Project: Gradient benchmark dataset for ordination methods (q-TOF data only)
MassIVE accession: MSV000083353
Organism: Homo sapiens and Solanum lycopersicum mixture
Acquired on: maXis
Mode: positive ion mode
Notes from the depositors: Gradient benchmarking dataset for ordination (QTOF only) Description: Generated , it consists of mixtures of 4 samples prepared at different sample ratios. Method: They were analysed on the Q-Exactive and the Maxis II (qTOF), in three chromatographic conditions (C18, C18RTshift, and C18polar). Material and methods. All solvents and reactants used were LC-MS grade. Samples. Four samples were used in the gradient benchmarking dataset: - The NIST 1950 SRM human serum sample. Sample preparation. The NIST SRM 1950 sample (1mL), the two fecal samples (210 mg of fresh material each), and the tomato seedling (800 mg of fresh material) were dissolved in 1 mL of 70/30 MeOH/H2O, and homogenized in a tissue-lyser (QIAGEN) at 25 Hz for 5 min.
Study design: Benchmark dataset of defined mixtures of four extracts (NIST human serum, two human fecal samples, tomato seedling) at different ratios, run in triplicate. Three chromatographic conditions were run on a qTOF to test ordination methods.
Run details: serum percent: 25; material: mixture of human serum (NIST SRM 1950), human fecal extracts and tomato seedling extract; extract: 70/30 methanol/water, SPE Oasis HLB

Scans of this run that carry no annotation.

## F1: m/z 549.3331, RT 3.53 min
(245.1636 11)
(257.1646 31)
(285.1596 24)
(299.1758 51)
(300.1823 94)
(301.1844 14)
(424.2590 100)
(425.2627 40)
(547.3613 9)
(549.3401 74)

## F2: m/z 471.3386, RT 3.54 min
(147.1175 15)
(149.0950 26)
(161.1323 27)
(163.1102 15)
(189.1609 16)
(205.1572 31)
(255.2108 25)
(273.2203 100)
(385.3070 38)
(414.3352 95)

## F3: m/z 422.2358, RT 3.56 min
(108.0798 7)
(130.0639 100)
(131.0663 10)
(150.0904 3)
(168.1015 33)
(169.1054 5)
(180.1011 28)
(286.0247 11)
(293.1858 5)

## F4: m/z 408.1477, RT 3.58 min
(206.0813 9)
(207.0904 4)
(235.0880 4)
(263.0805 100)
(264.0827 21)
(281.0907 27)
(282.0932 3)
(291.0769 6)
(309.0874 15)
(310.0843 3)

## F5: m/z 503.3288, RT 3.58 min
(255.1851 100)
(256.1910 41)
(257.1967 6)
(378.2538 4)
(379.2635 11)
(380.2665 9)
(503.3355 7)

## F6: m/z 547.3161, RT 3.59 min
(255.1485 34)
(256.1518 6)
(422.2429 100)
(423.2460 30)
(424.2495 5)

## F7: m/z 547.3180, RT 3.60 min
(255.1490 42)
(256.1524 7)
(362.2219 3)
(422.2430 100)
(423.2462 29)
(424.2506 3)

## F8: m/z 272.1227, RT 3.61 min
(115.0528 38)
(135.0429 46)
(136.0736 7)
(143.0485 27)
(171.0438 28)
(172.0490 11)
(173.0580 10)
(201.0549 100)
(202.0573 14)
(272.1244 8)

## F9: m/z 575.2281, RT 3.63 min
(270.0722 13)
(330.0985 66)
(331.1064 10)
(448.1370 25)
(449.1393 11)
(450.1548 100)
(451.1596 31)
(572.2578 11)
(573.3065 10)
(575.2327 18)

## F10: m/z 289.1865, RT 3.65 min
(199.0862 35)
(213.1003 46)
(228.1252 80)
(229.1293 26)
(231.1490 14)
(243.1483 72)
(244.1491 21)
(257.1638 39)
(258.1725 100)
(259.1580 15)

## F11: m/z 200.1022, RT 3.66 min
(106.0643 24)
(107.0685 8)
(108.0439 22)
(109.0514 100)
(110.0545 11)
(141.0717 5)
(167.0701 6)
(168.0609 4)
(185.0858 12)
(200.1059 39)

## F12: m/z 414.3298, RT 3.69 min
(161.1309 31)
(253.1944 5)
(255.2103 11)
(271.2056 26)
(272.2091 7)
(273.2208 5)
(396.3257 21)
(397.3276 6)
(398.3416 6)
(414.3356 100)

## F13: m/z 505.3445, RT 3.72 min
(241.1678 6)
(255.1853 100)
(256.1912 67)
(257.1982 13)
(378.2570 3)
(380.2633 8)
(381.2775 9)
(382.2818 6)
(503.3395 6)
(505.3517 11)

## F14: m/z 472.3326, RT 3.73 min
(149.0950 27)
(161.1315 33)
(253.1912 9)
(271.2055 100)
(272.2103 14)
(383.2942 18)
(394.3099 12)
(412.3214 67)
(413.3206 28)
(454.3303 7)

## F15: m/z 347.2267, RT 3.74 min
(130.0628 14)
(149.0703 41)
(158.0591 14)
(159.0663 15)
(175.0857 100)
(192.0647 27)
(218.0808 50)
(221.0920 46)
(287.2106 30)
(330.2077 15)

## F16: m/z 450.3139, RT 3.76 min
(158.0798 26)
(161.1310 29)
(177.1257 22)
(201.1646 43)
(215.1786 44)
(321.2551 29)
(339.2667 77)
(340.2697 25)
(414.3003 100)
(415.3008 37)

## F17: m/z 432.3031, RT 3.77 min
(133.1014 16)
(149.1341 18)
(161.1306 25)
(201.1647 21)
(255.2082 25)
(321.2578 20)
(339.2678 27)
(412.3546 20)
(414.3018 20)
(430.3670 100)

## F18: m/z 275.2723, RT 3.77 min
(88.0709 25)
(102.0868 18)
(106.0843 51)
(137.0547 13)
(145.1029 12)
(212.2325 16)
(230.2478 28)
(256.2640 100)
(257.2639 20)
(275.2741 79)

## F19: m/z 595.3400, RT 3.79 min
(180.1011 100)
(181.1040 10)
(303.1708 20)
(304.1741 4)
(345.1811 6)
(470.2637 8)
(471.2649 4)

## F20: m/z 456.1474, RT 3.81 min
(206.0832 4)
(235.0842 6)
(263.0805 100)
(264.0826 16)
(265.0868 4)
(281.0909 25)
(282.0938 6)
(291.0755 6)
(309.0875 13)
(310.0868 5)

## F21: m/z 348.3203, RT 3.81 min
(91.0519 83)
(119.0847 17)
(145.0529 8)
(147.0597 8)
(149.0690 8)
(192.0659 15)
(256.2634 100)
(257.2684 11)
(286.1907 8)
(348.3228 50)

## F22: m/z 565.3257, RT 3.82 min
(150.0883 24)
(180.1026 47)
(181.1068 17)
(245.1599 25)
(247.1768 17)
(273.1581 29)
(275.1789 18)
(291.1695 100)
(292.1708 23)
(293.1825 16)

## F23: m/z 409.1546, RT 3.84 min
(105.0685 40)
(173.1305 28)
(179.1028 20)
(189.1085 25)
(189.1330 26)
(193.0812 23)
(255.2098 30)
(289.1040 100)
(339.2199 42)
(362.3109 26)

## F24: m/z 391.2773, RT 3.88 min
(145.0991 21)
(147.1163 24)
(159.1153 20)
(199.1472 21)
(201.1628 27)
(213.1622 22)
(215.1785 100)
(309.2564 34)
(327.2677 54)
(355.2632 32)

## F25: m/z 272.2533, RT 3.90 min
(86.0598 10)
(88.0710 12)
(104.0682 100)
(105.0670 10)
(115.0558 10)
(135.0392 13)
(144.0513 12)
(201.0542 11)
(254.2458 28)
(256.2614 27)

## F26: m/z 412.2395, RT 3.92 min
(98.9830 34)
(155.0102 58)
(159.1137 14)
(161.1309 15)
(173.1305 12)
(223.1451 12)
(240.2323 13)
(255.2057 13)
(271.2254 100)
(412.2446 11)

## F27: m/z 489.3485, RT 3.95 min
(159.1149 18)
(175.1451 23)
(177.1635 25)
(187.1481 27)
(189.1630 58)
(201.1628 59)
(205.1579 100)
(219.1743 36)
(407.3289 51)
(425.3384 17)

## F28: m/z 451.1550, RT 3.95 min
(86.0586 57)
(176.0326 52)
(208.0599 60)
(260.0468 51)
(270.0309 29)
(288.0424 100)
(316.0726 42)
(334.0828 86)
(336.0823 22)
(419.1361 29)

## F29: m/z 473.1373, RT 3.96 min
(145.0997 44)
(159.1156 48)
(175.1485 53)
(187.1477 44)
(189.1613 50)
(201.1622 94)
(203.1815 42)
(205.1583 100)
(219.1816 40)
(361.1381 47)

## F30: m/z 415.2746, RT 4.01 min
(105.0692 6)
(107.0831 9)
(133.0978 7)
(135.1163 10)
(159.1171 11)
(161.1318 10)
(187.1469 7)
(357.2742 11)
(413.2653 100)
(415.2762 7)

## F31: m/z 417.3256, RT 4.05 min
(107.0852 20)
(147.1163 27)
(159.1156 21)
(161.1263 21)
(215.1802 43)
(259.0867 100)
(260.0909 29)
(277.0964 81)
(305.0947 21)
(399.3271 28)

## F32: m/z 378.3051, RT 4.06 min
(95.0597 11)
(137.0563 4)
(240.2699 4)
(305.2945 100)
(306.2972 16)
(317.2937 5)
(332.3057 42)
(333.3063 17)
(334.3197 20)

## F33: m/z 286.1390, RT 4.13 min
(115.0527 19)
(135.0427 22)
(143.0482 23)
(159.0433 6)
(171.0434 21)
(172.0461 3)
(173.0587 8)
(201.0541 100)
(202.0579 12)
(286.1432 7)

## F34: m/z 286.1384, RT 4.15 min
(115.0528 24)
(135.0427 27)
(143.0480 24)
(151.0984 3)
(159.0432 5)
(171.0432 22)
(173.0589 8)
(201.0540 100)
(202.0574 13)

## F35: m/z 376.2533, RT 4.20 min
(147.1160 19)
(201.1622 13)
(209.1279 38)
(218.1286 14)
(275.1758 22)
(292.2014 43)
(293.1853 25)
(302.1857 45)
(357.2764 17)
(376.2580 100)

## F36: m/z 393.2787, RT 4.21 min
(159.1148 5)
(201.1620 5)
(209.1248 12)
(275.1750 7)
(292.2016 22)
(293.1947 10)
(302.1872 29)
(376.2584 100)
(377.2636 28)
(378.2593 6)

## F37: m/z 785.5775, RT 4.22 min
(135.1159 4)
(161.1301 5)
(247.1690 5)
(261.1851 3)
(321.2598 4)
(339.2671 18)
(340.2703 4)
(357.2784 100)
(358.2822 24)
(375.2908 4)

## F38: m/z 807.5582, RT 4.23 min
(411.2519 7)
(412.2552 14)
(415.2794 100)
(416.2824 31)
(417.2809 4)
(419.1869 3)

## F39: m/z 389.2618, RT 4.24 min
(147.1157 23)
(159.1160 20)
(161.1326 26)
(213.1631 29)
(215.1781 100)
(216.1821 23)
(229.1587 25)
(243.1757 21)
(325.2512 88)
(335.2357 27)

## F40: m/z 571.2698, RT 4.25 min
(135.0450 6)
(145.0623 3)
(201.0549 58)
(202.0569 8)
(286.1436 100)
(287.1472 22)

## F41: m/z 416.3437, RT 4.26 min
(147.1138 38)
(149.1314 34)
(161.1321 39)
(213.1630 34)
(215.1778 34)
(255.2099 100)
(273.2180 69)
(398.3453 46)
(413.2646 42)
(414.2711 87)

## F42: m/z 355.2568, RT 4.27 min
(109.0998 25)
(131.0856 25)
(133.1023 26)
(145.1007 100)
(149.1320 38)
(159.1171 30)
(199.1495 43)
(201.1630 32)
(213.1610 30)
(309.2567 99)

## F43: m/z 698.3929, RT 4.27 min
(287.2031 3)
(288.2044 4)
(308.1256 62)
(309.1307 14)
(413.2008 3)
(413.2642 100)
(414.2684 23)
(415.2687 4)

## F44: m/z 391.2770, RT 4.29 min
(145.1001 65)
(149.1312 24)
(199.1476 33)
(201.1631 24)
(213.1631 25)
(215.1787 27)
(309.2573 100)
(310.2606 23)
(337.2519 21)
(355.2626 44)

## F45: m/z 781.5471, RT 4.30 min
(309.2571 75)
(310.2610 17)
(337.2525 21)
(338.2554 6)
(355.2623 100)
(356.2666 27)
(373.2733 93)
(374.2766 25)
(391.2833 29)
(392.2869 9)

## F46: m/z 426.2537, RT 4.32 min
(95.0831 10)
(109.1021 6)
(149.0956 14)
(175.1136 7)
(189.1267 6)
(211.2067 10)
(229.2162 20)
(254.2489 9)
(285.2422 100)
(286.2451 17)

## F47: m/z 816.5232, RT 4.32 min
(211.2023 5)
(285.2430 100)
(286.2411 12)
(373.2785 5)
(413.2694 7)
(426.2620 10)
(428.3101 5)
(429.2511 6)
(429.3101 5)
(813.5206 4)

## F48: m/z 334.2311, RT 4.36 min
(86.0930 20)
(111.0446 5)
(112.0730 9)
(123.0428 100)
(124.0476 3)
(140.1107 4)
(142.1201 4)
(159.1101 3)
(224.2012 17)
(316.2254 4)

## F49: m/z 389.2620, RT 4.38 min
(145.0994 59)
(147.1160 100)
(159.1147 30)
(161.1319 33)
(199.1475 47)
(211.1478 30)
(213.1636 49)
(215.1795 46)
(309.2567 28)
(325.2514 85)

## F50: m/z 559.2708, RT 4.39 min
(192.1019 64)
(201.0553 47)
(213.0551 41)
(273.2225 67)
(298.1434 69)
(326.1355 76)
(361.1073 63)
(446.1975 32)
(474.1892 100)
(500.3727 73)

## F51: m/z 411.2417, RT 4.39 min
(161.1326 28)
(167.0944 100)
(175.1119 32)
(180.1048 57)
(197.1285 28)
(199.1466 29)
(215.1796 27)
(225.1616 23)
(318.2791 68)
(395.2952 25)

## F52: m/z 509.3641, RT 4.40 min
(137.1049 100)
(145.1000 33)
(149.1319 26)
(165.0936 19)
(215.1801 12)
(309.2551 69)
(337.2544 19)
(355.2591 32)
(491.3515 20)
(509.3717 36)

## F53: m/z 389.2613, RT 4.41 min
(145.1002 50)
(147.1159 100)
(159.1159 23)
(197.1321 23)
(199.1473 40)
(211.1477 26)
(213.1636 40)
(307.2422 33)
(325.2519 92)
(353.2484 24)

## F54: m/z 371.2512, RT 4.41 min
(145.0999 49)
(147.1154 100)
(159.1171 22)
(197.1319 31)
(199.1476 47)
(211.1464 30)
(213.1644 23)
(243.1358 23)
(268.2616 54)
(325.2532 50)

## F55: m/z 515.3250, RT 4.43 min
(123.0424 24)
(173.1320 29)
(199.1459 28)
(351.2441 43)
(445.2247 31)
(497.3270 100)
(498.3278 30)
(499.3347 31)
(513.3269 34)
(513.3708 24)

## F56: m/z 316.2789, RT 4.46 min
(187.1122 10)
(188.0838 5)
(203.1040 5)
(221.1141 9)
(229.1295 9)
(235.1294 5)
(238.2542 5)
(247.1278 6)
(256.2617 100)
(257.2648 12)

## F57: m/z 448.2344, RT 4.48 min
(120.9632 12)
(149.0966 11)
(190.9644 15)
(195.0035 28)
(285.2409 89)
(325.2357 11)
(387.1867 26)
(405.2017 100)
(406.2056 19)
(421.1656 12)

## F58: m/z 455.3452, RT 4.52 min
(119.0828 18)
(135.1185 21)
(149.1294 15)
(155.0097 16)
(187.1495 25)
(189.1630 23)
(191.1784 30)
(201.1628 38)
(203.1762 18)
(285.2424 100)

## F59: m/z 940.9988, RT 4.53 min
(129.0995 19)
(136.0759 6)
(187.1063 100)
(188.1090 10)
(209.0909 9)
(268.1683 6)
(316.1504 9)
(428.2569 10)
(468.3037 6)
(499.2870 6)

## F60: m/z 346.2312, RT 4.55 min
(107.0477 10)
(123.0433 100)
(124.0459 13)
(131.0476 10)
(145.0659 8)
(149.0588 18)
(157.0738 7)
(163.0768 12)
(175.0728 11)
(189.0886 9)

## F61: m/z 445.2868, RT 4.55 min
(173.0947 33)
(183.1171 24)
(227.1424 39)
(283.1699 26)
(301.1786 29)
(331.2245 29)
(409.2740 64)
(427.2850 100)
(428.2850 27)
(445.2929 25)

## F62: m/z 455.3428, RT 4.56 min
(109.0971 11)
(119.0843 13)
(155.0069 11)
(173.1329 11)
(189.1640 15)
(191.1780 13)
(201.1617 25)
(203.1786 16)
(285.2405 100)
(286.2462 14)

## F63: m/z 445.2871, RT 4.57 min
(173.0948 29)
(181.1208 24)
(227.1434 38)
(265.1580 26)
(283.1683 27)
(301.1772 29)
(331.2259 40)
(409.2744 64)
(427.2852 100)
(428.2871 30)

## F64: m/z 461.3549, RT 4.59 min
(109.1000 6)
(147.1176 7)
(149.0963 11)
(165.0901 100)
(166.0942 18)
(187.1462 7)
(189.1272 7)
(205.1212 7)
(306.2756 7)
(426.3222 6)

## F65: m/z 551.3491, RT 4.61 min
(124.0754 6)
(136.1108 60)
(137.1133 6)
(180.1011 100)
(181.1032 8)
(259.1809 35)
(260.1814 4)
(301.1904 9)
(426.2737 12)
(427.2739 6)

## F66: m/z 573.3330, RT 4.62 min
(146.0581 22)
(148.0742 23)
(202.0838 83)
(203.0859 11)
(281.1673 10)
(315.1694 100)
(316.1721 14)
(327.1669 45)
(514.3860 12)
(551.2942 12)

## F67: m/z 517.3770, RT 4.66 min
(104.1035 14)
(125.0010 10)
(184.0720 86)
(264.2703 11)
(311.2561 9)
(449.2536 10)
(487.3723 100)
(488.3831 18)
(499.3432 9)
(515.3699 30)

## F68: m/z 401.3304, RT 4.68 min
(115.0850 100)
(115.9597 26)
(116.0695 36)
(121.1014 13)
(133.9682 15)
(135.1182 17)
(141.0610 10)
(247.9378 9)
(366.3004 13)
(384.3148 11)

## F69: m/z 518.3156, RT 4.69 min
(104.1051 13)
(124.9987 6)
(184.0726 100)
(185.0764 5)
(487.3803 3)

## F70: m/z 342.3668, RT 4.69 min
(121.1026 1)
(147.1127 1)
(184.2053 6)
(186.2236 14)
(187.2225 3)
(200.2019 3)
(202.2161 11)
(226.1310 1)
(313.2072 1)
(342.3715 100)

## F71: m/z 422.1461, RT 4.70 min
(242.1093 11)
(256.1234 10)
(270.1400 100)
(271.1433 20)
(282.1389 4)
(284.1550 26)
(285.1591 7)
(342.1609 9)
(343.1648 4)
(344.1752 13)

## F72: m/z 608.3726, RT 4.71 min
(171.1234 25)
(199.1173 32)
(217.1309 9)
(273.1414 38)
(286.1507 100)
(287.1523 9)
(301.1521 10)
(335.1236 51)
(336.1315 8)
(606.4436 8)

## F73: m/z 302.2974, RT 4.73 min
(106.0838 34)
(181.0527 20)
(187.1017 19)
(188.1435 14)
(284.2928 100)
(285.2999 16)

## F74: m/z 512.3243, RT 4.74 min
(104.1057 18)
(124.9954 6)
(145.1039 4)
(163.1432 4)
(184.0723 100)
(185.0740 4)
(255.1227 4)
(258.1096 3)
(329.2672 4)
(494.3223 4)

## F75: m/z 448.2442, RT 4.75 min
(91.0518 11)
(105.0690 14)
(117.0691 14)
(131.0831 13)
(132.0100 100)
(145.1007 11)
(192.0318 20)
(388.2289 25)
(402.2476 28)
(448.2504 26)

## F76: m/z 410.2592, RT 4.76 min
(109.1001 7)
(123.0789 4)
(238.1985 5)
(238.2531 100)
(239.2562 17)
(256.2596 16)
(287.2026 4)
(336.2315 7)
(339.2243 8)
(349.3238 4)

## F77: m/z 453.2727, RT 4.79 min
(135.1138 8)
(147.1150 10)
(161.1308 8)
(177.0917 10)
(280.2620 21)
(311.2566 100)
(312.2637 19)
(357.2766 21)
(358.2813 7)
(415.2780 19)

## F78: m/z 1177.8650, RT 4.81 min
(339.2679 6)
(357.2783 100)
(358.2817 25)
(375.2888 17)
(376.2927 4)
(785.5927 11)
(786.5956 6)

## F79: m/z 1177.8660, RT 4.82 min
(339.2676 6)
(357.2782 100)
(358.2815 25)
(375.2888 15)
(376.2919 4)
(785.5922 9)
(786.5963 4)

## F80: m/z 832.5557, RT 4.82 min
(216.0620 5)
(268.2621 6)
(299.2572 100)
(300.2613 20)
(379.2241 8)
(422.2659 21)
(423.2698 5)
(440.2761 63)
(441.2791 15)

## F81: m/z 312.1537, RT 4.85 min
(131.0481 12)
(141.0685 77)
(142.0724 9)
(169.0642 100)
(170.0680 14)
(197.0592 27)
(198.0636 5)
(199.0745 21)
(227.0701 39)
(228.0728 6)

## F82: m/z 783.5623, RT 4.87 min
(215.1782 5)
(337.2520 36)
(338.2541 10)
(339.2682 8)
(355.2625 96)
(356.2652 23)
(357.2783 100)
(358.2823 22)
(373.2735 37)
(374.2743 11)

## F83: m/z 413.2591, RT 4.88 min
(107.0844 29)
(119.0837 26)
(135.1145 26)
(147.1130 50)
(211.1449 41)
(213.1675 39)
(215.1774 29)
(247.1688 41)
(337.2542 39)
(355.2645 100)

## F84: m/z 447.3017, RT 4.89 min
(147.1163 27)
(151.0749 26)
(157.1003 25)
(159.1171 26)
(173.1302 33)
(187.1472 69)
(297.2209 52)
(315.2318 100)
(411.2875 51)
(429.2936 32)

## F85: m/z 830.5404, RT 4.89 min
(155.0079 4)
(216.0641 5)
(268.2639 5)
(299.2570 100)
(300.2596 15)
(379.2238 8)
(422.2644 18)
(440.2761 44)
(441.2806 9)

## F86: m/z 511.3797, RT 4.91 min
(137.1060 100)
(138.1102 16)
(215.1775 8)
(229.1595 10)
(321.2571 26)
(339.2651 25)
(457.3559 12)
(475.3659 42)
(476.3690 10)
(493.3791 18)

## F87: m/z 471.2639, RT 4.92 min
(95.0790 3)
(98.9825 5)
(137.1302 3)
(155.0104 14)
(159.1119 4)
(173.0198 4)
(299.2583 100)
(300.2638 14)
(431.2519 4)

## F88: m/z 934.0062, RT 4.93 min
(129.0992 16)
(143.1170 13)
(187.1066 100)
(274.0854 18)
(371.1381 58)
(456.2267 25)
(484.2209 78)
(485.2237 19)
(597.3061 44)
(598.3120 16)

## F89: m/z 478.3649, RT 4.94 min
(104.1055 100)
(105.1101 5)
(109.0969 5)
(132.1002 26)
(149.0950 16)
(165.0901 23)
(166.0941 5)
(175.1148 5)
(189.1280 7)
(205.1174 16)

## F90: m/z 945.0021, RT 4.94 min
(201.1244 100)
(203.1383 16)
(211.1454 28)
(371.1361 78)
(372.1454 23)
(456.2247 17)
(484.2216 59)
(485.2275 17)
(597.3046 38)
(737.3609 17)

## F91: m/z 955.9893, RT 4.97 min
(156.0718 6)
(274.0848 6)
(334.1416 100)
(335.1419 13)
(343.1429 6)
(371.1355 11)
(484.2251 6)
(952.9849 7)
(953.5089 14)
(953.9869 8)

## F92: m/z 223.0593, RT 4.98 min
(141.9602 13)
(151.0218 29)
(155.9744 14)
(169.0325 24)
(189.0182 19)
(191.0024 72)
(192.0011 21)
(207.0302 52)
(209.0091 100)
(210.0082 30)

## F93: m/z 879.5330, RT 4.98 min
(216.0634 6)
(268.2637 6)
(299.2572 100)
(300.2597 14)
(379.2228 10)
(422.2674 22)
(423.2674 4)
(440.2763 59)
(441.2779 15)

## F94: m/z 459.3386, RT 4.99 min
(177.1613 48)
(195.0016 24)
(270.9261 17)
(290.9344 22)
(299.2584 79)
(308.9453 45)
(401.2076 20)
(419.2155 100)
(435.1808 36)
(453.1884 18)

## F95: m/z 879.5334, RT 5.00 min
(216.0617 4)
(268.2620 6)
(299.2576 100)
(300.2618 21)
(379.2229 8)
(422.2662 18)
(423.2682 4)
(440.2761 52)
(441.2822 11)

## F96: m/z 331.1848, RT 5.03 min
(173.0589 20)
(191.1061 27)
(197.0952 27)
(215.1064 100)
(216.1101 14)
(225.1272 28)
(229.1222 16)
(243.1376 26)
(267.1732 34)
(285.1841 46)

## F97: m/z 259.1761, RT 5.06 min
(108.0816 20)
(122.0937 24)
(134.0958 38)
(185.1158 21)
(187.1209 46)
(188.1060 46)
(200.0939 28)
(215.1174 100)
(229.1314 46)
(230.1393 49)

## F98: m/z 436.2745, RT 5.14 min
(95.0815 9)
(109.1001 11)
(147.1168 8)
(264.2679 100)
(265.2701 16)
(282.2775 43)
(283.2835 17)
(362.2401 13)
(418.2729 7)
(436.2807 13)

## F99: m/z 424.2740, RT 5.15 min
(98.9834 6)
(108.0403 5)
(155.0095 6)
(159.1123 5)
(175.0775 5)
(252.2682 100)
(253.2734 15)
(270.2789 18)
(322.3079 19)
(350.2441 9)

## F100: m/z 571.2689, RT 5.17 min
(112.0732 6)
(135.0432 13)
(143.0464 5)
(173.0587 5)
(184.0764 10)
(201.0548 100)
(202.0607 9)
(286.1422 72)
(287.1449 13)
(473.1960 12)
